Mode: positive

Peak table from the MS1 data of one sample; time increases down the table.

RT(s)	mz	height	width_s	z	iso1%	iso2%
200	419.108	3.0e1	3	-	-	-
200	171.061	2.7e1	2	-	-	-
200	157.998	1.3e1	10	-	-	-
200	141.953	3.0e1	6	-	-	-
201	115.964	1.4e1	2	-	-	-
201	186.954	3.2e1	20	-	-	-
201	265.147	2.0e1	3	-	-	-
202	114.969	1.1e1	12	-	-	-
202	111.979	1.1e1	6	-	-	-
203	599.149	4.5e1	4	-	-	-
203	469.122	3.2e1	4	-	-	-
204	141.959	3.1e1	7	-	-	-
206	111.019	2.8e1	5	-	-	-
206	128.950	4.5e1	10	-	-	-
207	186.953	2.9e1	6	-	-	-
208	113.962	5.9e1	54	-	-	-
208	787.211	3.3e1	3	-	-	-
209	112.961	1.1e1	3	-	-	-
210	290.148	1.4e1	4	-	-	-
210	583.145	2.2e1	3	-	-	-
211	141.957	3.3e1	17	-	-	-
213	114.965	1.1e1	8	-	-	-
213	457.107	3.3e1	4	-	-	-
214	334.027	5.2e1	3	-	-	-
214	117.089	4.0e1	3	-	-	-
214	127.072	3.4e1	3	-	-	-
214	594.791	2.4e1	2	-	-	-
217	680.060	3.3e1	3	-	-	-
217	111.977	1.1e1	3	-	-	-
217	579.120	4.8e1	4	-	-	-
218	130.158	2.8e1	3	-	-	-
219	439.181	3.7e1	3	-	-	-
219	157.996	1.6e1	9	-	-	-
220	186.954	3.1e1	5	-	-	-
220	845.164	1.2e1	3	-	-	-
221	727.168	3.8e1	7	-	-	-
221	212.163	3.7e1	3	-	-	-
221	363.158	1.8e1	4	-	-	-
222	141.956	3.4e1	7	-	-	-
222	115.958	1.2e1	7	-	-	-
222	169.972	9.1e0	5	-	-	-
222	112.951	1.1e1	6	-	-	-
222	112.015	1.0e1	3	-	-	-
223	773.186	4.2e1	4	-	-	-
223	694.083	2.2e1	4	-	-	-
223	621.195	1.5e1	3	-	-	-
225	128.949	4.5e1	15	-	-	-
225	554.617	1.7e1	3	-	-	-
225	112.011	1.0e1	5	-	-	-
226	452.162	3.2e1	3	-	-	-
226	186.953	3.1e1	6	-	-	-
226	409.199	1.0e1	4	-	-	-
227	408.168	4.8e1	4	-	-	-
227	637.088	1.3e1	3	-	-	-
227	635.057	6.1e1	3	-	-	-
228	1773.420	2.3e1	3	-	-	-
228	360.206	1.5e1	2	-	-	-
228	1216.218	6.5e1	5	-	-	-
228	597.127	6.4e1	6	-	-	-
228	1183.254	5.2e1	5	1	61	-
228	1794.308	3.3e1	6	1	170	-
228	600.108	2.8e1	5	-	-	-
228	461.107	2.3e1	3	-	-	-
228	1185.222	2.3e1	6	-	-	-
228	1193.263	2.0e1	6	-	-	-
228	1212.165	1.3e1	4	-	-	-
229	293.111	4.2e1	3	-	-	-
229	318.198	1.8e1	5	-	-	-
229	629.131	1.8e1	4	-	-	-
229	586.248	1.7e1	5	-	-	-
229	683.058	2.7e1	3	-	-	-
229	724.051	2.7e1	3	-	-	-
229	924.601	2.2e1	4	-	-	-
229	177.053	1.2e1	5	-	-	-
230	1797.312	1.6e1	4	-	-	-
230	338.544	3.4e1	7	-	-	-
230	318.029	2.4e1	7	-	-	-
230	615.142	1.4e1	3	-	-	-
231	676.056	1.7e1	4	-	-	-
231	608.600	5.1e1	3	-	-	-
232	635.066	6.6e1	3	-	-	-
232	636.052	2.3e1	4	-	-	-
232	605.114	1.5e1	4	-	-	-
232	158.000	1.4e1	6	-	-	-
232	600.591	2.5e1	4	2	48	-
232	115.965	1.1e1	7	-	-	-
233	600.098	4.9e1	5	1	25	-
233	599.593	2.2e1	3	-	-	-
234	592.099	1.8e1	5	-	-	-
234	618.530	1.3e1	3	-	-	-
234	637.127	1.1e1	3	-	-	-
235	1229.233	2.3e1	2	-	-	-
235	407.166	1.6e1	4	-	-	-
236	1276.227	5.1e1	3	-	-	-
236	545.026	3.3e1	4	-	-	-
236	614.639	3.0e1	6	-	-	-
236	1245.257	1.7e1	2	-	-	-
236	649.097	2.7e1	4	-	-	-
236	111.984	1.2e1	4	-	-	-
237	787.196	2.2e1	5	-	-	-
237	351.145	1.4e1	3	-	-	-
237	110.018	1.3e1	3	-	-	-
238	728.185	4.5e1	4	-	-	-
238	757.195	4.3e1	2	-	-	-
238	128.947	3.6e1	6	-	-	-
240	141.956	3.7e1	12	-	-	-
240	111.981	1.6e1	6	-	-	-
241	114.972	1.2e1	6	-	-	-
242	130.962	4.2e1	7	-	-	-
242	111.016	2.9e1	13	-	-	-
242	442.115	1.9e1	3	-	-	-
242	209.147	2.9e1	3	-	-	-
242	112.951	1.6e1	3	-	-	-
242	112.013	1.2e1	12	-	-	-
243	186.956	3.0e1	3	-	-	-
243	660.799	1.7e1	4	-	-	-
243	592.091	6.4e1	4	-	-	-
243	141.959	3.9e1	4	-	-	-
243	157.997	1.4e1	5	-	-	-
243	660.090	1.4e1	5	-	-	-
243	100.505	1.1e1	4	-	-	-
244	665.067	5.8e1	5	1	40	-
244	619.058	5.6e1	3	-	-	-
244	1184.197	5.4e1	2	-	-	-
244	1152.293	4.4e1	4	-	-	-
244	445.099	3.7e1	2	-	-	-
244	437.227	2.3e1	4	-	-	-
244	1748.305	3.3e1	3	-	-	-
244	1746.328	2.9e1	4	-	-	-
245	787.210	4.8e1	3	-	-	-
245	925.187	4.2e1	4	-	-	-
245	1069.106	3.8e1	3	-	-	-
245	677.126	3.6e1	3	-	-	-
245	1297.187	2.7e1	2	-	-	-
246	1295.187	6.6e1	2	-	-	-
246	581.134	5.2e1	10	-	-	-
246	304.163	3.8e1	3	-	-	-
247	322.174	2.9e1	3	-	-	-
247	431.090	5.3e1	4	-	-	-
248	151.036	4.4e1	3	-	-	-
248	902.103	1.2e1	2	-	-	-
249	128.951	3.6e1	3	-	-	-
249	415.124	1.7e1	3	-	-	-
249	115.963	9.6e0	6	-	-	-
249	593.104	3.1e1	3	-	-	-
249	620.066	2.7e1	3	-	-	-
249	805.170	1.9e1	3	-	-	-
249	594.128	1.8e1	7	-	-	-
249	827.091	1.6e1	3	-	-	-
250	1129.290	6.5e1	4	-	-	-
250	610.257	5.0e1	5	-	-	-
250	1151.272	4.2e1	3	1	70	32
250	566.972	2.9e1	4	-	-	-
250	1183.195	6.1e1	3	-	-	-
250	1182.205	4.8e1	2	-	-	-
250	588.135	3.5e1	4	-	-	-
250	616.068	1.1e1	5	-	-	-
251	660.068	1.2e1	2	-	-	-
251	582.141	1.3e1	5	-	-	-
251	564.380	1.3e1	4	-	-	-
252	159.964	1.3e1	4	-	-	-
252	181.044	4.2e1	5	-	-	-
252	375.119	1.5e1	3	-	-	-
252	143.958	1.0e1	7	-	-	-
253	186.959	2.8e1	7	-	-	-
253	310.021	1.6e1	3	-	-	-
253	177.049	2.5e1	3	-	-	-
254	177.054	3.6e1	3	-	-	-
254	655.191	3.6e1	2	-	-	-
254	186.951	3.3e1	8	-	-	-
254	141.960	3.1e1	18	-	-	-
254	757.191	2.8e1	4	-	-	-
254	476.292	5.0e1	4	-	-	-
255	113.964	4.8e1	5	-	-	-
255	145.922	1.3e1	8	-	-	-
255	114.965	1.1e1	3	-	-	-
255	611.157	6.2e1	5	-	-	-
255	111.987	1.2e1	8	-	-	-
256	587.125	9.8e0	4	-	-	-
257	633.105	2.5e1	5	-	-	-
257	533.144	1.5e1	4	-	-	-
258	599.149	5.4e1	5	-	-	-
258	1245.205	3.7e1	3	-	-	-
259	186.955	3.1e1	10	-	-	-
259	114.968	1.2e1	3	-	-	-
259	115.962	1.1e1	7	-	-	-
260	279.165	5.8e1	3	-	-	-
260	112.956	2.0e1	3	-	-	-
260	158.004	1.3e1	5	-	-	-
260	157.997	1.4e1	5	-	-	-
261	339.063	2.9e1	5	-	-	-
262	111.017	3.6e1	13	-	-	-
262	141.954	3.4e1	4	-	-	-
263	472.020	2.8e1	3	-	-	-
263	373.112	1.4e1	3	-	-	-
263	197.079	5.8e1	3	-	-	-
263	105.033	5.1e1	3	-	-	-
263	566.147	4.8e1	4	-	-	-
263	518.205	3.6e1	3	-	-	-
264	1021.227	2.1e1	3	-	-	-
